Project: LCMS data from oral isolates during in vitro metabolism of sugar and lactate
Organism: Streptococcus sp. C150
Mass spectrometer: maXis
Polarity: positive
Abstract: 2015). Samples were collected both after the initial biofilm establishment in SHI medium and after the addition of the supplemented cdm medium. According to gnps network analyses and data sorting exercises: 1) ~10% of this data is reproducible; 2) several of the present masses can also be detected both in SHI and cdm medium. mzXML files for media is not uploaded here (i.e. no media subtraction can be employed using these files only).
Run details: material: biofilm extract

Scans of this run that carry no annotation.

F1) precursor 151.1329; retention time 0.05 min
135.104/100
134.097/54
151.130/27
136.111/15
132.004/12
103.056/10
106.065/10
114.919/10
108.948/9
94.078/9
106.988/9
130.054/9
100.953/9
134.943/7
138.981/7
135.163/7
118.917/5

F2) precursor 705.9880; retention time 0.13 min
644.009/100
705.982/33
645.008/31
602.024/26
603.031/23
660.803/16
368.978/13
540.008/12
585.368/12
582.005/12
281.947/12
508.028/12
397.940/11
645.099/11
562.005/10
568.794/10
373.014/10
685.969/9
583.026/9
657.487/9
638.978/9
691.996/8

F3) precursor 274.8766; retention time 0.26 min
156.043/100
157.044/16
165.993/13
158.037/13
112.054/11
273.132/9
156.084/8
98.918/8
171.006/8
273.161/8
118.090/7
244.090/7
160.033/7
233.055/7
158.012/7
273.026/6
169.092/6
130.061/6
150.015/6
130.109/6
170.035/6
216.015/6

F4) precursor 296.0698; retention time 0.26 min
236.993/100
176.123/85
118.087/71
120.092/66
231.099/56
130.082/52
180.002/51
222.020/50
110.037/49
181.112/49
257.261/49
165.985/48
119.095/47
162.004/46
152.055/45
193.003/45
264.113/45
177.130/44
255.262/44
264.039/44
294.118/44
116.067/43

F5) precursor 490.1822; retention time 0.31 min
148.060/100
147.113/37
150.058/28
130.049/27
147.077/18
130.086/12
133.032/8
102.053/7
149.064/7
131.055/6
104.052/5
148.114/4
300.053/4
487.226/4
129.015/3
163.027/3
227.966/3
129.106/3
188.984/3
143.957/3
282.004/3
399.012/3

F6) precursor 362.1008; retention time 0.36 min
127.040/100
203.050/98
163.061/93
256.995/87
145.050/82
185.039/76
205.990/67
112.049/59
300.094/56
325.118/54
288.991/53
148.062/48
233.983/48
225.100/46
281.072/46
236.003/44
243.946/44
153.036/43
170.045/43
177.993/43
162.981/41
187.033/41

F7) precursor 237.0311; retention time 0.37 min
235.119/100
110.071/27
191.022/18
164.984/16
173.012/15
237.029/12
162.105/12
192.019/11
219.015/11
174.993/10
111.074/8
137.071/8
154.073/8
170.999/8
128.983/7
121.989/7
221.001/7
219.059/6
130.048/6
156.037/5
140.081/5
207.120/5

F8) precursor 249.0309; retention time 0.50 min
136.062/100
156.981/45
132.098/29
229.121/24
131.007/23
110.973/21
231.016/20
174.992/17
135.018/17
206.016/17
134.998/16
127.089/16
193.033/16
225.127/16
143.952/16
203.038/15
149.076/14
138.966/14
130.966/14
216.117/14
177.011/13
186.905/13

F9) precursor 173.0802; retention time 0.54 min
173.080/100
130.063/21
146.058/19
116.065/11
156.047/11
130.964/10
146.996/10
148.983/10
132.003/9
114.054/9
136.941/9
98.987/9
103.058/8
98.973/8
133.049/8
150.979/8
163.027/8
150.013/7
110.974/7
154.937/7
156.958/7
171.051/6

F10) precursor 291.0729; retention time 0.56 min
159.027/100
282.090/34
173.056/30
189.057/26
275.141/25
272.165/21
213.065/19
227.078/19
229.019/18
129.105/18
191.174/17
177.058/17
137.129/16
156.980/16
195.927/16
224.071/16
138.970/16
252.003/16
118.081/15
169.097/15
250.924/15
101.953/15

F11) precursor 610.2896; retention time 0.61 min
286.139/100
413.267/59
155.081/57
139.094/52
559.152/48
430.111/45
608.039/45
511.556/41
343.164/40
244.136/39
365.142/39
345.090/37
506.962/36
410.056/36
247.030/35
301.178/35
494.886/35
517.818/35
431.118/34
189.089/34
509.160/34
181.096/33

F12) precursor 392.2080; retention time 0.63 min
320.175/100
320.680/42
145.061/38
171.077/27
334.176/23
285.115/21
155.080/20
370.022/19
193.057/18
169.094/17
334.674/17
372.227/17
244.166/16
149.022/15
344.005/15
363.197/14
340.136/14
321.681/13
227.140/13
212.069/13
321.174/13
120.978/13

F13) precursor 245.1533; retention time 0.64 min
132.066/100
181.097/53
182.098/34
245.150/34
181.062/25
153.064/24
227.084/23
125.073/20
201.152/19
139.005/17
236.085/17
179.087/16
175.117/15
236.764/15
209.009/15
202.138/15
208.948/15
120.079/14
163.093/14
188.019/14
241.005/14
126.073/14

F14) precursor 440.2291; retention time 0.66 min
440.228/100
354.177/19
186.978/19
255.151/18
283.064/16
172.099/15
173.098/14
315.174/13
429.966/13
338.977/12
131.050/12
262.095/11
198.028/11
212.136/11
278.113/11
343.090/11
201.019/10
239.062/10
141.101/10
166.077/10
362.132/10
153.033/10

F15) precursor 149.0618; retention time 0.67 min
135.103/100
103.054/30
134.096/28
120.079/19
132.003/6
122.019/6
107.045/6
115.030/5
124.019/5
146.097/5
93.069/5
112.990/5
121.066/5
132.078/5
97.968/4
102.044/4
108.057/4
116.877/4
149.063/4
106.006/4
110.006/4
105.057/4

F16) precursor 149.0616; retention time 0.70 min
135.104/100
134.096/45
103.053/13
136.106/11
120.079/10
132.004/8
107.047/6
107.074/5
132.049/5
118.076/4
112.954/4
91.049/4
149.061/3
124.014/3
139.017/3
108.081/3
121.082/3
134.121/3
134.073/3

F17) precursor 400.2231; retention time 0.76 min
244.129/100
400.219/59
155.081/32
127.087/31
301.150/24
141.102/21
325.186/19
115.960/17
368.000/16
377.996/16
356.987/15
367.002/15
245.132/13
387.003/12
254.153/12
368.997/11
198.121/11
360.001/11
297.195/10
285.947/10
119.051/10
339.975/10

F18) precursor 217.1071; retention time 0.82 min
217.104/100
198.096/21
136.929/21
202.095/19
173.017/16
142.110/15
127.088/14
184.099/14
174.990/14
209.032/14
116.072/13
180.954/13
200.052/12
102.030/12
110.071/12
128.982/12
132.041/12
159.129/12
112.076/12
142.091/12
208.040/12
99.090/11

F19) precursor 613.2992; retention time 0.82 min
155.078/100
301.150/63
268.126/63
225.040/55
370.173/54
538.860/53
487.099/52
522.125/50
485.235/46
392.125/42
127.085/41
171.077/41
336.067/40
373.091/40
454.285/40
238.119/39
538.266/39
361.062/39
467.044/38
226.115/37
485.267/37
129.067/37

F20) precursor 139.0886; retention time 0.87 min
120.044/100
93.056/48
120.007/36
109.083/34
121.077/34
121.047/31
96.061/25
137.111/25
108.063/23
107.006/22
110.958/20

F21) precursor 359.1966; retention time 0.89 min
189.086/100
143.117/16
357.210/15
190.088/7
338.079/6
245.110/5
235.073/5
339.208/5
272.208/5
116.935/5
340.897/5
197.138/5
341.104/4
260.191/4
243.037/4
218.091/4
129.105/4
160.087/4
286.186/4
332.124/4
312.121/4
171.082/4

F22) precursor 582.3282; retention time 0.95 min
582.322/100
215.140/21
129.101/20
216.144/10
240.097/9
240.133/7
310.085/7
416.196/7
367.385/7
331.965/7
206.093/7
301.855/7
516.420/7
124.112/6
130.070/6
354.115/6
441.005/6
226.041/6
368.191/6
401.027/6
476.002/6
241.138/6

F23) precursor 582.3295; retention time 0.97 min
582.324/100
129.104/51
240.132/29
215.139/25
187.107/20
357.173/12
446.127/10
546.165/10
129.066/9
212.109/9
240.099/8
486.094/8
253.250/8
353.153/8
147.109/8
414.234/8
485.243/7
359.260/7
262.073/7
130.105/7
241.134/7
209.124/7

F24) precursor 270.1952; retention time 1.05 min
211.142/100
183.145/48
195.113/48
264.867/38
240.098/36
182.997/35
113.110/34
193.019/34
99.058/33
176.971/33
158.965/32
159.109/31
214.115/31
167.002/30
182.171/30
151.146/29
194.029/29
221.028/29
228.228/29
130.066/28
207.137/28
217.049/28

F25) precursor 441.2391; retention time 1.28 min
326.170/100
197.128/93
245.112/59
169.133/57
227.102/40
327.176/38
244.131/35
230.119/27
284.113/24
315.169/23
307.036/22
181.096/21
425.353/21
439.677/21
188.074/21
225.052/21
247.108/21
272.983/20
237.162/19
171.119/19
228.106/19
263.092/19

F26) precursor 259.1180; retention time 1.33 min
259.115/100
242.091/32
257.245/23
179.962/18
134.061/17
215.074/17
213.086/17
238.125/16
244.115/16
193.002/16
222.002/15
146.136/15
149.134/15
130.066/14
103.076/14
132.104/14
158.064/14
167.080/13
176.069/13
187.049/13
219.212/13
211.077/13

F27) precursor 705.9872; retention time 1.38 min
644.006/100
645.015/25
646.006/20
603.017/17
582.023/16
518.010/13
485.971/12
602.021/12
270.002/12
468.128/11
445.980/11
497.431/11
519.976/11
393.486/10
589.647/10
487.099/10
558.014/10
284.120/9
602.523/9
580.132/9
690.014/9
246.986/9

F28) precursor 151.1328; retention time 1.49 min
135.103/100
134.098/22
120.080/17
136.105/11
148.115/11
94.029/7
131.082/7
128.020/7
145.000/7
132.003/6
110.976/6
110.005/5
123.006/5
93.067/5
107.074/5
109.077/5
112.952/5
107.089/5
128.985/4
112.994/4
133.941/4
93.929/4

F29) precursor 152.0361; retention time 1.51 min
150.127/100
135.103/30
134.097/19
136.106/16
121.085/9
120.083/9
130.050/8
111.020/8
110.009/7
111.006/7
134.026/7
150.064/7
146.013/6
148.113/6
128.985/6
104.050/6
108.083/5
123.094/5
128.020/5
134.059/5
112.042/5
133.990/5

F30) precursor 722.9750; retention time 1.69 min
644.007/100
622.033/21
645.017/19
602.031/19
200.108/16
128.020/13
611.353/13
615.963/12
615.109/12
623.171/11
690.035/10
332.026/10
518.009/10
631.120/10
215.024/9
662.775/9
193.002/9
473.132/9
565.136/9
314.033/8
582.032/8
622.128/8

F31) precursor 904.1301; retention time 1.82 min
644.009/100
283.105/54
645.010/24
284.109/11
512.434/5
318.109/4
430.470/4
471.078/4
261.126/4
429.001/3
415.490/3
660.026/3
279.193/3
667.008/3
488.088/3
646.009/3
615.410/3
440.909/3
420.948/3
622.044/3
544.506/3
381.405/3

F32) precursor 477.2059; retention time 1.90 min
299.091/100
317.100/74
283.105/69
281.080/63
289.102/39
271.098/32
318.104/19
235.072/19
253.089/18
284.107/17
282.080/16
464.549/10
233.082/10
432.527/9
347.012/9
368.657/9
302.104/9
280.128/8
461.221/8
255.128/8
475.242/8
442.661/8

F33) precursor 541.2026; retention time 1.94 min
283.105/100
317.080/26
363.086/23
345.076/22
335.090/20
299.071/14
284.108/12
346.160/5
300.071/5
346.080/4
364.087/4
318.084/3
337.093/3
346.662/2

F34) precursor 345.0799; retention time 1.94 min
335.088/100
257.104/52
317.084/46
299.067/42
336.094/31
197.129/22
318.086/21
303.081/20
300.079/18
223.000/16
253.081/14
281.081/14
251.766/12
180.109/12
332.657/12
169.006/11
266.104/11
154.076/11
323.670/11
181.015/11
268.112/10
167.120/10

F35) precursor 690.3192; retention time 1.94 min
493.172/100
334.092/72
465.174/61
512.207/56
316.081/51
315.064/44
317.091/37
687.335/35
494.181/34
460.555/32
495.180/28
225.052/27
335.092/26
513.207/25
197.063/24
271.069/24
298.068/24
281.053/23
253.053/21
297.061/20
539.992/20
306.113/17

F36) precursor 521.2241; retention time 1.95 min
261.123/100
262.126/16
136.076/13
233.126/5
155.081/4
107.049/4
317.099/3
263.128/3
477.199/3
299.090/3
519.217/3

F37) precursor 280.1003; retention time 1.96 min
280.096/100
219.112/36
107.048/33
197.130/27
261.122/26
262.125/23
193.013/20
250.121/19
149.024/19
246.124/18
271.092/18
240.110/17
155.053/16
244.120/16
150.027/16
212.061/15
165.029/15
177.056/15
235.113/15
268.138/15
247.072/14
139.110/14

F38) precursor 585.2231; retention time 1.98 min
583.216/100
343.106/99
565.200/95
389.101/65
317.087/53
325.094/52
335.092/40
408.111/37
299.067/37
407.113/33
478.190/32
261.126/31
323.100/30
566.232/27
558.017/27
341.109/26
305.088/24
342.111/24
280.094/21
327.224/21
243.111/21
579.164/21

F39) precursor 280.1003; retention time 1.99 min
280.097/100
261.123/19
107.049/15
155.081/8
154.073/8
136.075/7
153.068/7
229.047/7
175.010/6
134.061/5
211.046/5
207.062/4
168.050/4
123.032/4
233.070/4
222.079/4
171.012/4
225.064/4
138.025/4
145.048/4
98.059/4
136.999/4

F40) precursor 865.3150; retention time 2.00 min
345.074/100
605.189/96
363.086/71
317.081/39
335.090/35
299.070/35
606.194/34
559.183/33
346.079/20
364.094/18
607.195/10
603.173/9
336.096/9
560.206/8
318.084/7
365.086/7
624.211/7
347.077/6
179.119/5
343.055/5
261.128/5
548.078/5

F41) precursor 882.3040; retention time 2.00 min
380.077/100
622.180/61
362.064/44
575.158/40
361.049/38
623.178/20
317.077/18
576.165/15
333.050/13
335.051/13
335.088/12
574.156/12
299.074/11
334.048/10
621.159/9
624.183/9
345.044/8
359.063/7
363.052/7
687.366/7
350.061/7
365.037/7

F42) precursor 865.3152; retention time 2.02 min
605.189/100
345.075/84
363.082/68
606.197/51
317.080/47
335.090/44
364.093/27
347.091/24
318.083/20
607.203/20
559.183/18
336.088/18
333.053/16
299.072/15
569.097/13
313.039/13
346.078/13
665.667/13
315.042/12
366.110/12
380.069/12
624.215/12

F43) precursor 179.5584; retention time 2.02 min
177.055/100
107.048/33
168.045/28
146.055/23
178.054/21
127.042/16
151.126/15
149.008/15
119.048/14
106.022/14
131.995/14
150.042/14
101.004/13
176.043/13
128.049/13
154.074/12
108.048/12
137.064/12
135.014/12
164.096/12
172.002/12
159.014/11

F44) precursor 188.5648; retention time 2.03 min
177.054/100
168.048/71
159.043/28
150.038/20
146.055/17
118.939/14
165.024/13
183.044/13
177.013/10
94.041/9
135.946/9
109.081/9
107.049/9
119.038/9
134.036/9
165.130/9
166.989/8
164.935/8
147.022/8
128.026/8
171.015/8
157.062/8

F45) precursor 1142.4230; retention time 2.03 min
622.179/100
380.075/87
362.062/54
623.184/30
381.076/24
283.102/19
624.181/18
808.842/13
883.301/12
618.014/12
449.011/10
366.059/10
884.208/9
338.102/9
363.899/9
577.121/9
577.178/9
398.086/9
384.084/8
882.297/8
834.225/8
538.079/8

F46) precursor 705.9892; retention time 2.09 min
644.012/100
705.982/34
602.012/24
645.008/23
582.024/21
644.068/17
380.419/15
376.725/15
528.182/14
545.008/12
699.067/12
502.125/11
554.518/11
530.173/11
596.136/11
395.150/11
579.960/11
622.012/11
685.992/11
605.977/10
565.458/10
610.252/10

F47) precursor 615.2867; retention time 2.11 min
615.279/100
247.110/49
240.130/23
129.102/21
181.097/17
248.116/16
286.145/14
369.177/13
139.087/11
383.203/11
554.419/11
150.061/10
569.108/10
183.984/10
351.162/10
337.179/9
466.240/9
114.050/9
223.116/9
222.122/8
249.118/8
335.090/8

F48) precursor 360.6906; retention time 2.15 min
360.686/100
110.073/42
116.069/18
322.197/16
129.103/16
174.005/15
247.080/14
236.130/14
251.151/13
351.017/13
130.109/13
164.913/13
342.239/13
113.038/13
190.132/13
143.995/12
227.102/12
295.194/12
135.003/12
199.178/12
176.124/11
355.978/11

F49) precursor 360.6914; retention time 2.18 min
110.069/100
303.155/79
129.101/68
306.186/54
217.075/50
337.149/50
310.165/48
218.964/46
271.079/45
187.008/44
228.950/44
111.073/43
289.169/43
355.948/43
258.106/41
342.243/39
116.069/38
148.088/37
176.118/37
262.034/37
306.221/37
327.169/37

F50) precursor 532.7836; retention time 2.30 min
398.456/100
491.673/100
175.123/97
529.802/96
171.075/95
287.052/92
399.185/91
417.167/88
259.139/86
436.021/86
209.092/85
271.204/85
383.195/85
251.110/84
478.258/84
226.119/82
499.075/82
342.125/81
486.276/81
156.084/78
504.071/78
316.085/77

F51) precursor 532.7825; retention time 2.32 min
532.777/100
312.168/16
127.086/15
371.204/15
243.115/14
242.114/14
155.081/12
494.267/10
380.823/10
233.088/10
513.274/10
513.074/10
310.127/9
222.127/9
379.189/9
478.184/9
188.099/9
259.056/9
212.139/8
447.671/8
157.085/8
313.194/8

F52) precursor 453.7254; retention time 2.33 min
227.138/100
445.656/18
452.171/16
396.179/15
416.220/14
380.679/13
228.140/12
155.076/12
351.050/12
182.101/11
413.255/11
181.096/11
317.672/11
171.072/11
268.980/11
180.106/10
256.131/10
420.960/10
149.022/10
204.098/10
226.119/10
294.061/10

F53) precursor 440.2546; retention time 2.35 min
229.151/100
167.081/44
195.072/44
212.102/42
309.143/40
268.125/36
239.145/29
213.071/27
243.074/26
343.191/25
230.151/25
329.103/20
373.060/20
144.098/20
318.183/19
409.665/19
418.986/19
373.129/19
273.082/18
222.124/18
344.027/18
408.156/17

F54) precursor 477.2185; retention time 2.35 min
251.083/100
252.085/13
249.122/13
250.126/3
229.097/3
147.073/3
413.161/2
280.069/2

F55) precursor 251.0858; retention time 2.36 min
251.083/100
204.118/16
227.147/14
249.120/13
221.081/9
171.075/9
194.940/8
189.165/8
94.026/8
98.973/8
205.017/8
150.049/7
160.072/7
212.949/7
232.114/7
233.128/7
125.040/6
134.989/6
136.073/6
145.038/6
238.049/6
149.905/5

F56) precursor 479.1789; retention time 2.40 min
251.083/100
197.127/37
171.079/15
252.083/15
465.201/14
433.729/14
388.172/11
257.099/11
363.107/11
293.062/10
324.146/10
284.163/10
440.003/10
146.938/10
253.086/10
159.074/10
251.132/10
225.046/10
432.177/9
201.940/9
321.101/9
285.053/9

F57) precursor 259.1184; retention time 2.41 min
259.115/100
235.049/22
217.040/11
257.250/8
226.125/6
146.985/6
224.068/6
250.096/5
155.081/5
163.078/5
257.100/5
232.096/5
125.096/5
179.065/5
130.957/5
161.056/5
181.058/5
182.072/5
209.081/5
243.064/4
154.027/4
196.064/4

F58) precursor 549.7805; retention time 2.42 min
549.772/100
414.236/49
141.065/38
159.077/30
315.140/28
486.730/28
187.070/28
244.164/27
363.201/27
333.069/25
339.088/22
359.245/21
171.077/21
349.205/18
143.079/17
258.110/17
419.174/17
402.161/17
201.084/17
456.739/17
540.787/16
120.081/16

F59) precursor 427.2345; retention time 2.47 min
363.196/100
363.700/88
361.799/17
359.245/14
247.100/13
406.501/13
142.951/12
295.866/12
318.921/12
102.066/12
173.094/12
418.225/12
203.127/12
286.143/12
256.028/12
226.122/11
300.163/11
353.201/11
308.898/11
310.106/11
317.186/11
265.013/11

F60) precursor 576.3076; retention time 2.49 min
375.143/100
155.088/80
574.728/80
314.168/74
363.178/74
345.162/56
522.102/56
363.683/53
566.759/52
276.109/51
476.275/51
183.140/50
413.124/48
357.226/47
401.194/47
486.708/47
554.297/47
294.109/46
405.711/46
438.063/46
341.095/45
424.053/45

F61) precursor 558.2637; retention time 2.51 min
558.256/100
456.200/15
127.083/15
547.282/14
510.247/14
363.038/13
301.151/12
440.186/12
504.670/12
227.150/11
266.970/11
116.095/11
299.175/11
323.133/10
396.480/10
416.684/10
446.703/10
532.095/10
265.100/10
215.895/10
329.077/10
361.697/10

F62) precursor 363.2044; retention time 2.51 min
317.103/100
281.079/52
299.088/37
319.025/20
263.070/19
211.143/19
323.230/19
359.244/17
129.110/16
272.783/16
219.087/16
298.985/15
253.077/15
272.103/15
127.089/14
175.104/14
328.770/14
299.202/14
169.094/13
340.117/13
238.113/13
149.020/13

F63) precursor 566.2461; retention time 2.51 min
458.204/100
523.203/100
564.266/85
127.087/84
299.089/73
515.722/69
515.502/65
319.114/64
300.108/62
481.685/62
447.208/61
540.020/60
544.733/60
461.807/59
472.703/59
537.717/57
284.126/56
522.657/56
437.689/55
473.708/55
555.239/55
490.200/54
